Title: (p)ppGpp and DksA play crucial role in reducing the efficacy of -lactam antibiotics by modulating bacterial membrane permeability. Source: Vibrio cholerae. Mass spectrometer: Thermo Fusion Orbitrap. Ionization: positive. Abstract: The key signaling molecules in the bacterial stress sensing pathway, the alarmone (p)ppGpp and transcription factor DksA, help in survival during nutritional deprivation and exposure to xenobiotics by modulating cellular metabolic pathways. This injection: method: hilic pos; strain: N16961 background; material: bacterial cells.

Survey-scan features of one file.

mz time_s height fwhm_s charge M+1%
901.431 248 7.2e3 16 - -
903.429 248 6.8e3 23 - -
94.930 248 6.7e3 57 - -
107.070 248 6.7e3 69 - -
323.299 248 6.7e3 23 - -
779.849 248 6.2e3 11 - -
262.180 248 6.0e3 46 - -
88.076 249 5.5e4 353 - -
431.911 249 3.1e4 20 - -
83.061 249 3.0e4 309 - -
413.940 249 1.7e4 21 - -
415.937 249 1.3e4 20 - -
507.841 249 1.3e4 16 - -
345.213 249 1.2e4 21 - -
579.776 249 1.2e4 20 - -
304.743 249 1.1e4 50 - -
845.596 249 9.9e3 34 - -
821.708 249 9.6e3 34 - -
775.855 249 9.3e3 41 - -
565.800 249 8.9e3 18 - -
413.217 249 8.6e3 87 - -
433.909 249 8.1e3 18 - -
113.047 249 8.1e3 32 - -
266.753 249 7.7e3 41 - -
108.056 249 6.8e3 14 - -
883.460 249 6.7e3 23 - -
394.347 249 6.6e3 21 - -
908.384 249 6.4e3 23 - -
402.832 249 6.2e3 21 - -
355.136 251 2.6e4 18 - -
505.844 251 2.4e4 20 - -
485.163 251 2.3e4 16 - -
259.104 251 1.8e4 18 - -
817.714 251 1.4e4 32 - -
487.873 251 1.3e4 20 - -
838.643 251 1.3e4 30 - -
819.711 251 1.3e4 32 - -
359.229 251 1.3e4 18 - -
663.454 251 1.2e4 69 - -
798.782 251 1.2e4 27 - -
815.717 251 1.0e4 27 - -
215.125 251 1.0e4 59 - -
639.732 251 9.0e3 18 - -
581.774 251 8.7e3 16 - -
577.779 251 8.6e3 18 - -
842.638 251 8.6e3 27 - -
359.984 251 8.2e3 122 - -
530.866 251 7.3e3 12 - -
820.672 251 7.0e3 28 - -
458.930 251 6.4e3 14 - -
139.070 251 6.4e3 97 - -
868.522 251 5.9e3 23 - -
242.077 253 8.6e4 20 1 11
262.948 253 2.9e4 9 - -
357.979 253 2.4e4 20 - -
260.088 253 2.2e4 20 - -
187.037 253 1.6e4 11 - -
383.000 253 1.4e4 20 - -
487.287 253 1.4e4 7 - -
298.097 253 1.4e4 67 - -
840.641 253 1.2e4 30 - -
336.881 253 1.1e4 7 - -
843.599 253 1.1e4 28 - -
866.525 253 9.3e3 27 - -
220.902 253 8.2e3 57 - -
824.666 253 8.0e3 34 - -
241.093 253 8.0e3 18 - -
509.160 253 7.9e3 12 - -
887.455 253 7.8e3 27 - -
841.602 253 7.5e3 30 - -
266.075 255 7.1e4 21 1 12
302.146 255 3.5e4 18 - -
280.033 255 3.2e4 20 - -
503.846 255 1.9e4 20 - -
456.933 255 1.2e4 16 - -
280.162 255 7.4e3 179 - -
226.180 255 6.1e3 60 - -
429.914 256 3.7e4 20 - -
340.007 256 2.9e4 20 - -
289.777 256 2.1e4 53 - -
525.134 256 2.0e4 18 - -
489.870 256 1.7e4 20 - -
360.213 256 1.6e4 16 - -
245.090 256 1.3e4 20 - -
637.735 256 1.1e4 16 - -
342.005 256 1.1e4 20 - -
653.709 256 1.1e4 18 - -
172.094 256 1.1e4 7 - -
655.706 256 8.8e3 16 - -
491.867 256 8.5e3 12 - -
156.984 256 8.2e3 51 - -
349.733 256 7.3e3 39 - -
298.044 256 7.2e3 14 - -
124.087 256 7.1e3 83 - -
548.506 256 6.3e3 32 - -
139.915 258 3.3e4 55 - -
246.784 258 3.0e4 53 - -
396.647 258 2.6e4 48 - -
116.891 258 2.3e4 53 - -
394.197 258 1.1e4 20 - -
